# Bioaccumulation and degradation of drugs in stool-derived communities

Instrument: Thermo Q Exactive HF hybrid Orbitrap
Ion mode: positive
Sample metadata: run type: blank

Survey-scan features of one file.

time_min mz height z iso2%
1.54 388.3423 5.1e4 - -
1.54 72.0449 2.1e5 - -
1.54 125.0844 1.2e5 - -
1.54 214.1445 1.0e5 - -
1.54 136.1122 1.0e5 - -
1.54 380.3372 9.1e4 - -
1.54 139.0867 8.1e4 - -
1.54 246.2429 8.0e4 - -
1.54 460.2696 7.7e4 - -
1.54 226.1802 7.4e4 - -
1.54 153.0659 6.0e4 - -
1.54 62.0435 4.7e4 - -
1.54 221.1537 4.5e4 - -
1.55 139.0503 1.2e5 - -
1.55 146.0601 8.2e4 - -
1.55 196.1558 7.4e4 - -
1.55 203.1391 6.2e4 - -
1.55 201.9991 6.1e4 - -
1.55 178.0862 5.6e4 - -
1.55 536.1654 5.6e4 - -
1.55 208.1907 5.5e4 - -
1.56 214.1015 1.4e5 - -
1.56 216.0951 1.3e5 - -
1.56 77.0394 1.2e5 - -
1.56 239.1489 9.9e4 - -
1.56 99.0138 9.6e4 - -
1.56 140.1070 8.6e4 - -
1.56 109.1015 7.8e4 - -
1.56 173.0009 7.5e4 - -
1.56 263.0577 7.4e4 - -
1.56 406.3293 6.2e4 - -
1.56 229.1547 5.5e4 - -
1.56 194.0813 7.9e4 - -
1.56 137.0710 7.4e4 - -
1.56 309.2271 6.0e4 - -
1.56 151.0867 5.5e4 - -
1.57 89.5071 2.9e5 - -
1.57 139.9987 1.3e5 - -
1.57 183.0322 1.1e5 - -
1.57 153.1023 7.1e4 - -
1.57 182.0223 5.5e4 - -
1.57 358.9625 4.8e4 - -
1.57 183.6808 4.5e4 - -
1.58 201.9758 8.9e4 - -
1.58 139.1117 7.5e4 - -
1.58 111.9847 6.2e4 - -
1.58 140.0706 6.0e4 - -
1.58 219.1575 5.8e4 - -
1.58 245.1287 5.5e4 - -
1.59 112.0872 6.4e4 - -
1.59 167.1068 5.6e4 - -
1.59 190.9785 4.2e4 - -
1.59 159.1209 8.9e4 - -
1.59 231.1433 7.4e4 - -
1.59 152.1071 6.8e4 - -
1.59 187.9846 6.2e4 - -
1.59 137.9985 5.9e4 - -
1.59 208.1809 5.3e4 - -
1.59 455.8071 4.6e4 - -
1.60 141.0659 7.4e4 - -
1.61 130.1228 1.2e5 - -
1.61 69.0704 7.0e4 - -
1.61 98.9845 5.9e4 - -
1.61 133.0318 4.5e4 - -
1.61 213.1135 1.9e5 - -
1.61 182.9390 1.4e5 - -
1.61 300.2017 9.5e4 - -
1.61 214.1449 8.6e4 - -
1.61 344.2279 7.4e4 - -
1.61 141.0911 7.1e4 - -
1.61 709.5146 6.5e4 - -
1.61 200.9723 6.3e4 - -
1.62 96.0447 2.7e5 - -
1.62 142.9619 2.3e5 - -
1.62 214.0303 1.2e5 - -
1.62 225.0151 9.5e4 - -
1.62 251.1279 7.6e4 - -
1.62 304.9166 7.3e4 - -
1.62 212.1644 7.2e4 - -
1.62 190.0975 5.6e4 - -
1.62 244.1655 4.0e4 - -
1.63 231.1234 1.1e5 - -
1.63 81.0452 7.8e4 - -
1.63 165.1371 4.3e4 - -
1.63 83.0608 8.1e5 - -
1.63 148.0968 3.8e5 - -
1.63 242.2842 2.3e5 - -
1.63 77.0395 1.4e5 - -
1.63 182.9983 1.2e5 - -
1.63 117.1025 7.6e4 - -
1.64 198.1767 1.8e5 - -
1.64 161.9697 6.9e4 - -
1.64 195.0878 5.5e4 - -
1.64 319.1667 4.5e4 - -
1.65 182.9757 2.4e5 - -
1.65 214.0802 2.1e5 - -
1.65 184.9895 9.8e4 - -
1.65 168.1231 9.1e4 - -
1.65 102.1229 7.9e4 - -
1.65 60.0579 7.8e4 - -
1.65 159.1573 5.8e4 - -
1.65 148.0870 5.7e4 - -
1.65 153.1023 5.3e4 - -
1.65 98.0716 2.9e5 - -
1.65 110.0603 2.2e5 - -
1.65 84.0448 2.2e5 - -
1.65 304.8918 8.6e4 - -
1.65 155.1067 8.2e4 - -
1.65 102.1090 7.6e4 - -
1.65 183.1017 6.9e4 - -
1.65 182.0221 5.6e4 - -
1.65 291.8849 5.2e4 - -
1.65 131.1180 4.9e4 - -
1.66 396.9029 2.1e5 - -
1.66 117.0661 1.0e5 - -
1.66 155.1179 8.5e4 - -
1.66 198.1490 7.3e4 - -
1.66 96.9616 7.2e4 - -
1.66 157.1417 5.9e4 - -
1.66 207.1591 5.0e4 - -
1.66 282.9101 4.6e4 - -
1.67 136.0217 2.4e5 - -
1.67 77.0395 1.7e5 - -
1.67 182.0813 1.7e5 - -
1.67 169.0971 1.0e5 - -
1.67 306.9018 9.4e4 - -
1.67 420.3187 7.0e4 - -
1.67 196.1550 6.0e4 - -
1.67 181.1222 4.8e4 - -
1.67 126.0745 3.9e5 - -
1.67 299.9127 2.5e5 - -
1.67 214.1016 2.2e5 - -
1.67 155.0816 1.0e5 - -
1.67 197.1675 1.0e5 - -
1.67 465.7913 1.0e5 - -
1.67 171.9930 8.1e4 - -
1.67 69.0452 7.3e4 - -
1.67 185.1284 7.2e4 - -
1.67 330.9305 6.1e4 - -
1.68 182.9942 2.0e5 - -
1.68 437.7961 1.8e5 - -
1.68 246.8629 1.6e5 - -
1.68 183.9843 1.3e5 - -
1.68 225.0149 8.7e4 - -
1.68 183.0009 8.5e4 - -
1.68 304.9020 7.2e4 - -
1.68 232.0267 5.0e4 - -
1.68 172.0968 4.9e4 - -
1.68 163.1409 4.6e4 - -
1.69 97.5147 1.9e5 - -
1.69 307.8998 1.3e5 - -
1.69 168.0656 8.4e4 - -
1.69 464.7227 5.4e4 - -
1.70 192.1595 4.3e5 - -
1.70 99.0140 2.0e5 - -
1.70 110.0715 1.6e5 - -
1.70 158.9723 1.2e5 - -
1.70 141.0887 9.2e4 - -
1.70 194.1176 7.1e4 - -
1.70 214.9701 7.0e4 - -
1.70 124.0616 6.7e4 - -
1.70 366.7975 5.9e4 - -
1.70 132.0656 5.3e4 - -
1.70 327.9185 2.6e5 - -
1.70 407.8215 1.9e5 - -
1.70 154.0862 1.5e5 - -
1.70 99.0556 1.5e5 - -
1.70 137.0459 9.3e4 - -
1.70 304.9163 8.7e4 - -
1.70 98.9845 6.9e4 - -
1.70 330.3366 6.8e4 - -
1.70 264.8732 6.4e4 - -
1.70 397.7927 6.2e4 - -
1.71 118.1228 8.3e5 - -
1.71 130.1591 4.5e5 1 -
1.71 89.5071 3.5e5 - -
1.71 359.8187 2.8e5 - -
1.71 142.9620 2.3e5 - -
1.71 142.9591 1.9e5 - -
1.71 302.3054 1.2e5 - -
1.71 102.1468 1.0e5 - -
1.71 364.7979 9.6e4 - -
1.71 290.2691 8.8e4 - -
1.71 385.2455 8.7e4 - -
1.71 153.0911 7.0e4 - -
1.71 183.6807 6.1e4 - -
1.71 254.1398 5.7e4 - -
1.72 274.2741 7.3e5 1 -
1.72 219.1743 4.4e5 - -
1.72 140.9618 3.3e5 - -
1.72 98.0139 1.4e5 - -
1.72 214.0300 1.2e5 - -
1.72 313.9288 1.1e5 - -
1.72 277.1911 1.1e5 - -
1.72 205.0172 8.8e4 - -
1.72 294.2064 8.0e4 - -
1.72 134.0449 7.7e4 - -
1.72 110.5189 7.5e4 - -
1.72 357.8235 7.2e4 - -
1.72 160.0229 5.8e4 - -
1.72 92.0373 4.5e5 - -
1.72 212.1182 2.0e5 - -
1.72 304.1907 1.6e5 - -
1.72 230.2479 1.5e5 - -
1.72 214.1450 1.4e5 - -
1.72 318.7924 1.1e5 - -
1.72 192.1019 1.0e5 - -
1.72 409.8205 9.3e4 - -
1.72 182.1904 8.1e4 - -
1.72 121.0843 7.5e4 - -
1.72 93.0742 7.3e4 - -
1.72 140.1264 7.1e4 - -
1.72 222.0163 7.1e4 - -
1.72 113.0599 6.9e4 - -
1.72 182.9622 6.2e4 - -
1.72 114.9657 5.8e4 - -
1.73 149.1113 5.6e5 - -
1.73 268.1041 3.5e5 - -
1.73 99.0139 1.6e5 - -
1.73 303.9042 1.2e5 - -
1.73 95.9738 1.2e5 - -
1.73 95.0607 1.1e5 - -
1.73 199.9956 9.4e4 - -
1.73 167.0816 9.2e4 - -
1.73 196.2207 8.2e4 - -
1.73 404.8160 8.0e4 - -
1.73 358.2012 7.6e4 - -
1.73 132.1298 7.2e4 - -
1.73 103.0545 6.7e4 - -
1.73 141.1386 5.8e4 - -
1.74 194.0812 8.4e4 - -
1.74 235.1692 7.7e4 - -
1.74 85.0846 2.9e5 - -
1.74 113.0712 1.8e5 - -
1.74 405.8244 1.6e5 - -
1.74 196.0481 1.1e5 - -
1.74 140.0707 6.8e4 - -
1.74 171.1381 6.3e4 - -
1.74 68.9941 6.1e4 - -
1.74 168.1231 6.0e4 - -
1.74 103.1341 5.1e4 - -
1.75 246.2427 1.3e5 - -
1.75 124.1123 1.0e5 - -
1.75 295.8709 9.3e4 - -
1.75 96.9722 7.3e4 - -
1.75 112.9562 6.7e4 - -
1.75 186.1853 6.4e4 - -
1.75 213.1598 5.6e4 - -
1.76 235.1190 8.5e4 - -
1.76 336.8027 7.9e4 - -
1.76 134.1061 7.0e4 - -
1.76 141.0659 6.5e4 - -
1.76 344.2281 5.6e4 - -
1.76 156.1384 5.1e5 - -
1.76 80.0499 2.2e5 - -
1.76 77.0394 2.0e5 - -
1.76 218.2115 1.6e5 - -
1.76 175.1382 1.3e5 - -
1.76 258.0364 1.1e5 - -
1.76 87.0557 1.1e5 - -
1.76 433.8191 1.0e5 - -
1.76 103.1251 7.8e4 - -
1.76 161.9696 7.3e4 - -
1.76 183.1015 5.8e4 - -
1.77 126.0774 9.7e4 - -
1.77 279.2067 9.6e4 - -
1.78 82.0656 1.5e5 - -
1.78 438.1275 1.2e5 - -
1.78 505.7492 1.1e5 - -
1.78 77.9993 9.7e4 - -
1.78 440.1254 9.1e4 - -
1.78 107.5175 9.0e4 - -
1.78 125.0962 5.7e4 - -
1.78 330.9302 4.4e4 - -
1.78 110.5220 4.2e5 - -
1.78 182.9756 1.8e5 - -
1.78 286.8921 1.5e5 - -
1.78 202.9953 6.9e4 - -
1.78 213.2146 6.9e4 - -
1.78 228.2323 6.9e4 - -
1.78 185.1147 6.8e4 - -
1.78 291.8848 6.0e4 - -
1.79 115.1232 3.5e5 - -
1.79 125.1074 3.4e5 - -
1.79 130.0500 3.3e5 - -
1.79 216.0952 1.8e5 - -
1.79 478.8228 1.5e5 - -
1.79 288.8911 1.5e5 - -
1.79 73.0765 1.4e5 - -
1.79 277.8603 1.2e5 - -
1.79 435.8010 6.5e4 - -
1.79 199.1442 6.3e4 - -
1.79 339.3453 5.4e4 - -
1.80 183.9846 1.9e5 - -
1.80 214.1482 1.8e5 - -
1.80 163.0977 8.9e4 - -
1.80 244.1909 6.5e4 - -
1.80 194.1175 5.7e4 - -
1.81 175.1190 4.5e5 - -
1.81 142.9591 1.6e5 - -
1.81 114.1607 9.8e4 - -
1.81 455.8065 8.8e4 - -
1.81 200.1920 7.1e4 - -
1.81 245.1287 6.7e4 - -
1.81 221.1536 6.6e4 - -
1.81 95.0859 6.2e4 - -
1.81 112.1575 2.3e5 - -
1.81 285.8935 2.1e5 - -
1.81 214.0338 1.5e5 - -
1.81 127.0868 1.4e5 - -
1.81 247.0376 1.1e5 - -
1.81 182.9407 1.1e5 - -
1.81 108.0447 1.0e5 - -
1.81 214.0700 9.9e4 - -
1.81 141.1023 9.4e4 - -
1.81 400.8453 8.6e4 - -
1.81 99.5126 7.8e4 - -
1.81 140.1070 7.6e4 - -
1.81 109.1015 6.3e4 - -
1.81 153.0659 5.9e4 - -
1.81 231.1433 5.6e4 - -
1.81 331.9158 5.4e4 - -
1.82 104.1073 7.4e5 1 -
1.82 210.0585 2.6e5 - -
1.82 88.1149 1.7e5 - -
1.82 182.9946 1.7e5 - -
1.82 197.1286 1.5e5 - -
1.82 109.0763 1.2e5 - -
1.82 152.9949 1.0e5 - -
1.82 196.2202 7.4e4 - -
1.82 136.1122 7.0e4 - -
1.82 364.7979 6.6e4 - -
1.82 304.8916 6.0e4 - -
1.82 309.2272 5.1e4 - -
1.82 167.1181 4.6e4 - -
1.83 77.0395 2.1e5 - -
1.83 250.9726 9.3e4 - -
1.83 88.1086 7.9e4 - -
1.83 171.9930 6.8e4 - -
1.83 385.2452 6.2e4 - -
1.83 157.1416 5.2e4 - -
1.83 130.1227 4.5e4 - -
1.83 109.5218 1.5e5 - -
1.83 300.9207 1.1e5 - -
1.83 101.1076 1.0e5 - -
1.83 88.0973 6.7e4 - -
1.83 112.0953 6.1e4 - -
1.83 464.7565 5.9e4 - -
1.83 160.9728 5.6e4 - -
1.83 363.1718 5.1e4 - -
1.84 196.1591 1.2e5 - -
1.84 141.0659 6.6e4 - -
1.84 68.9942 4.7e4 - -
1.85 302.9159 3.3e5 - -
1.85 98.0968 2.3e5 - -
1.85 287.9802 9.3e4 - -
1.85 81.0452 7.2e4 - -
1.85 194.0812 6.6e4 - -
1.85 171.1380 6.5e4 - -
1.85 291.8848 5.9e4 - -
1.85 134.0450 5.8e4 - -
1.85 148.0969 5.6e4 - -
1.85 395.7958 1.1e5 - -
1.85 155.9937 5.8e4 - -
1.86 142.1227 5.8e5 - -
1.86 193.1085 3.0e5 - -
1.86 420.3189 7.4e4 - -
1.86 184.1334 5.1e4 - -
1.86 197.1669 4.0e4 - -
1.87 77.0395 1.9e5 - -
1.87 282.9106 7.9e4 - -
1.87 159.1209 7.1e4 - -
1.87 538.5389 6.6e4 - -
1.87 308.8580 6.0e4 - -
1.87 152.0474 5.9e4 - -
1.87 354.7690 5.7e4 - -
1.87 134.0602 5.4e4 - -
1.87 377.8295 5.3e4 - -
1.87 154.1227 5.2e4 - -
1.87 73.0653 5.0e4 - -
1.87 181.1335 4.3e4 - -
1.87 214.1453 1.5e5 - -
1.87 124.0821 1.2e5 - -
1.87 138.1026 1.1e5 - -
1.87 196.1191 7.9e4 - -
1.87 124.0614 7.6e4 - -
1.87 385.3508 6.6e4 - -
1.87 722.5099 6.4e4 - -
1.87 226.1802 6.4e4 - -
1.87 183.1017 5.9e4 - -
1.87 89.1094 5.7e4 - -
1.87 148.1122 3.7e4 - -
1.88 111.0919 7.1e5 - -
1.88 116.1072 3.7e5 - -
1.88 211.1441 1.4e5 - -
1.88 87.0921 1.2e5 - -
1.88 124.1124 9.4e4 - -
1.88 623.6199 6.2e4 - -
1.88 161.1173 5.5e4 - -
1.88 100.0396 4.6e4 - -
